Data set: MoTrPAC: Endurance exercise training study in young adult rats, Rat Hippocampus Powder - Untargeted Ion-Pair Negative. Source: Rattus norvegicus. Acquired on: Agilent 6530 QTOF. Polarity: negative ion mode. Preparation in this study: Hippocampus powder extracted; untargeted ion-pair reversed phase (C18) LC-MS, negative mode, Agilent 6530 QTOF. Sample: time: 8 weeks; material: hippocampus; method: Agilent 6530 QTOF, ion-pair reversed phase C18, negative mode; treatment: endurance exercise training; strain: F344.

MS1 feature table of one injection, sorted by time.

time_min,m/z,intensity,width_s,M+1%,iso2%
14.45,1164.031,1.6e3,15,-,-
14.45,1171.014,1.6e3,9,-,-
14.45,1146.043,1.6e3,9,-,-
14.45,1174.035,1.6e3,11,-,-
14.45,1012.026,1.6e3,11,-,-
14.45,992.014,1.6e3,17,-,-
14.45,1133.009,1.6e3,7,113,-
14.45,1120.045,1.4e3,14,-,-
14.45,1075.009,1.4e3,15,104,-
14.45,1178.039,1.4e3,6,-,-
14.45,648.319,1.3e3,8,-,-
14.45,840.203,1.3e3,7,-,-
14.45,542.305,1.2e3,24,-,-
14.45,716.393,1.2e3,16,-,-
14.45,1011.006,1.2e3,10,-,-
14.45,1037.008,1.1e3,5,-,-
14.45,965.006,1.1e3,13,-,-
14.45,407.255,1.1e3,12,-,-
14.45,966.993,1.0e3,6,-,-
14.46,382.122,4.5e3,11,30,-
14.46,484.268,3.3e3,33,39,-
14.46,584.316,3.0e3,8,-,-
14.46,809.581,2.9e3,11,-,-
14.46,540.291,2.6e3,7,-,-
14.46,1148.029,2.0e3,18,-,-
14.46,1060.024,1.8e3,24,-,-
14.46,1152.035,1.7e3,33,111,-
14.46,978.015,1.7e3,20,63,-
14.46,1185.020,1.7e3,16,-,-
14.46,1074.028,1.6e3,14,-,-
14.46,1016.017,1.5e3,22,-,-
14.46,498.283,1.4e3,17,-,-
14.46,1169.035,1.4e3,18,-,-
14.46,1047.013,1.4e3,14,-,-
14.46,988.013,1.4e3,32,-,-
14.46,916.014,1.4e3,5,-,-
14.46,112.984,1.3e3,10,-,-
14.46,944.011,1.3e3,9,-,-
14.46,1053.021,1.2e3,23,-,-
14.46,1061.005,1.1e3,5,-,-
14.46,412.308,1.1e3,5,-,-
14.46,1027.013,1.1e3,7,-,-
14.46,722.024,1.1e3,4,-,-
14.48,1098.015,1.8e3,22,71,-
14.48,1054.021,1.8e3,18,-,-
14.48,1102.026,1.7e3,37,-,-
14.48,1124.026,1.7e3,8,-,-
14.48,1166.025,1.5e3,26,-,-
14.48,958.003,1.3e3,19,75,-
14.48,997.007,1.2e3,15,-,-
14.50,503.374,2.7e3,7,-,-
14.50,1190.042,1.9e3,43,-,-
14.50,1138.030,1.8e3,32,-,-
14.50,1092.022,1.7e3,24,-,-
14.50,1196.047,1.6e3,6,-,-
14.50,1006.005,1.5e3,8,-,-
14.50,1024.012,1.5e3,13,-,-
14.50,1121.009,1.5e3,10,-,-
14.50,1193.029,1.5e3,16,-,-
14.50,1111.021,1.4e3,10,-,-
14.50,1036.031,1.4e3,22,70,-
14.50,938.008,1.3e3,31,-,-
14.50,968.009,1.3e3,15,-,-
14.50,1177.038,1.2e3,17,-,-
14.50,1085.006,1.2e3,9,-,-
14.50,1000.028,1.1e3,11,-,-
14.50,974.006,1.1e3,21,-,-
14.50,940.002,1.1e3,17,-,-
14.50,942.016,1.1e3,7,-,-
14.50,1091.026,1.0e3,11,-,-
14.51,1140.037,1.6e3,17,-,-
14.51,994.031,1.5e3,23,-,-
14.51,1068.042,1.4e3,10,-,-
14.51,1175.033,1.3e3,10,-,-
14.51,1008.027,1.2e3,23,-,-
14.51,1071.032,1.1e3,9,-,-
14.51,993.031,1.1e3,6,-,-
14.51,1081.037,1.1e3,5,-,-
14.53,584.332,2.4e3,6,-,-
14.53,1124.039,1.9e3,8,-,-
14.53,1066.029,1.8e3,6,-,-
14.53,1042.019,1.7e3,26,-,-
14.53,985.000,1.3e3,36,-,-
14.53,1096.037,1.3e3,6,-,-
14.53,1030.035,1.3e3,5,-,-
14.53,685.267,1.3e3,10,-,-
14.53,1073.027,1.2e3,11,-,-
14.53,964.026,1.2e3,27,-,-
14.55,1182.036,1.8e3,35,-,-
14.55,1114.028,1.8e3,26,-,-
14.55,1056.018,1.4e3,33,-,-
14.55,551.316,1.4e3,14,-,-
14.55,966.005,1.3e3,15,-,-
14.55,994.010,1.3e3,30,-,-
14.55,521.322,1.1e3,11,-,-
14.55,1101.014,1.1e3,6,-,-
14.56,309.168,2.8e3,6,-,-
14.56,1154.036,1.9e3,40,-,-
14.56,1044.009,1.5e3,13,-,-
14.56,1120.022,1.5e3,17,82,-
14.56,467.286,1.4e3,5,-,-
14.56,587.323,1.3e3,14,-,-
14.56,1048.015,1.2e3,20,-,-
14.56,486.271,1.0e3,12,-,-
14.58,574.307,2.0e3,16,-,-
14.58,1116.034,1.7e3,55,49,-
14.58,599.334,1.6e3,5,-,-
14.58,978.589,1.6e3,8,-,-
14.58,1108.035,1.6e3,17,-,-
14.58,1112.032,1.4e3,6,65,-
14.60,980.550,4.0e3,10,59,27
14.60,1021.599,3.6e3,12,64,-
14.60,936.528,2.8e3,9,53,-
14.60,977.572,2.2e3,10,-,-
14.60,1186.031,1.9e3,29,-,-
14.60,1174.033,1.6e3,16,-,-
14.60,571.327,1.6e3,13,-,-
14.60,1046.015,1.6e3,14,-,-
14.60,512.307,1.6e3,14,-,-
14.60,498.288,1.5e3,10,-,-
14.60,1180.023,1.5e3,13,-,-
14.60,848.475,1.5e3,11,-,-
14.60,1178.020,1.4e3,15,-,-
14.60,1022.015,1.4e3,14,-,-
14.60,1067.632,1.4e3,10,-,-
14.60,760.420,1.3e3,14,-,-
14.60,1189.026,1.2e3,7,-,-
14.60,1010.015,1.2e3,12,-,-
14.60,1195.030,1.1e3,15,-,-
14.60,485.272,1.1e3,12,-,-
14.61,227.199,2.9e3,7,-,-
14.61,279.161,2.9e3,5,-,-
14.61,745.464,2.2e3,6,-,-
14.61,892.499,2.1e3,11,-,-
14.61,889.521,1.8e3,8,-,-
14.61,390.306,1.7e3,22,-,-
14.61,387.022,1.6e3,14,-,-
14.61,933.548,1.5e3,11,48,-
14.61,1142.025,1.5e3,26,-,-
14.61,1150.029,1.5e3,13,-,-
14.61,1198.034,1.4e3,10,-,-
14.61,647.323,1.2e3,12,-,-
14.61,952.006,1.2e3,21,70,76
14.61,1149.020,1.1e3,13,-,-
14.63,632.271,2.0e3,18,49,-
14.63,518.262,2.0e3,9,-,-
14.63,505.337,1.9e3,6,-,-
14.63,390.279,1.6e3,5,-,-
14.63,1028.008,1.5e3,11,64,-
14.63,132.923,1.3e3,12,-,-
14.63,1146.025,1.2e3,11,-,-
14.65,931.454,4.2e3,9,69,-
14.65,362.186,3.5e3,6,-,-
14.65,900.043,2.7e3,7,-,-
14.65,749.462,1.9e3,5,-,-
14.65,1068.026,1.6e3,10,-,-
14.65,475.332,1.5e3,8,-,-
14.65,703.289,1.5e3,10,-,-
14.65,1134.040,1.5e3,6,-,-
14.65,1026.025,1.4e3,7,-,-
14.65,1178.036,1.4e3,16,-,-
14.65,527.319,1.1e3,9,-,-
14.65,1038.594,1.1e3,8,-,-
14.65,1126.643,1.1e3,5,-,-
14.65,565.329,1.0e3,6,-,-
14.66,506.198,4.8e3,5,-,-
14.66,623.336,4.4e3,8,41,-
14.66,557.421,4.0e3,7,-,-
14.66,494.328,3.2e3,33,51,-
14.66,685.425,3.0e3,4,-,-
14.66,489.359,2.5e3,23,-,-
14.66,815.272,1.8e3,8,70,-
14.66,1152.022,1.8e3,11,43,-
14.66,900.248,1.8e3,8,-,-
14.66,478.144,1.7e3,9,-,-
14.66,493.333,1.7e3,20,-,-
14.66,1164.013,1.3e3,10,-,-
14.66,1008.007,1.1e3,11,-,-
14.66,1012.002,1.1e3,10,-,-
14.66,1070.201,1.0e3,6,-,-
14.68,501.338,4.4e3,4,42,-
14.68,645.320,4.0e3,9,67,-
14.68,902.416,2.8e3,5,51,-
14.68,1038.413,2.7e3,8,77,-
14.68,730.295,2.4e3,8,40,-
14.68,880.436,2.1e3,8,73,-
14.68,990.982,2.1e3,7,-,-
14.68,284.146,2.0e3,5,-,-
14.68,363.177,1.8e3,6,-,-
14.68,475.170,1.7e3,10,-,-
14.68,705.434,1.3e3,8,-,-
14.68,824.542,1.3e3,6,-,-
14.68,618.297,1.3e3,6,-,-
14.68,985.225,1.3e3,7,-,-
14.68,1104.036,1.2e3,12,-,-
14.68,940.003,1.2e3,9,-,-
14.68,1060.017,1.2e3,11,-,-
14.68,563.120,1.1e3,6,-,-
14.68,530.154,9.9e2,6,-,-
14.70,736.048,3.4e3,11,-,-
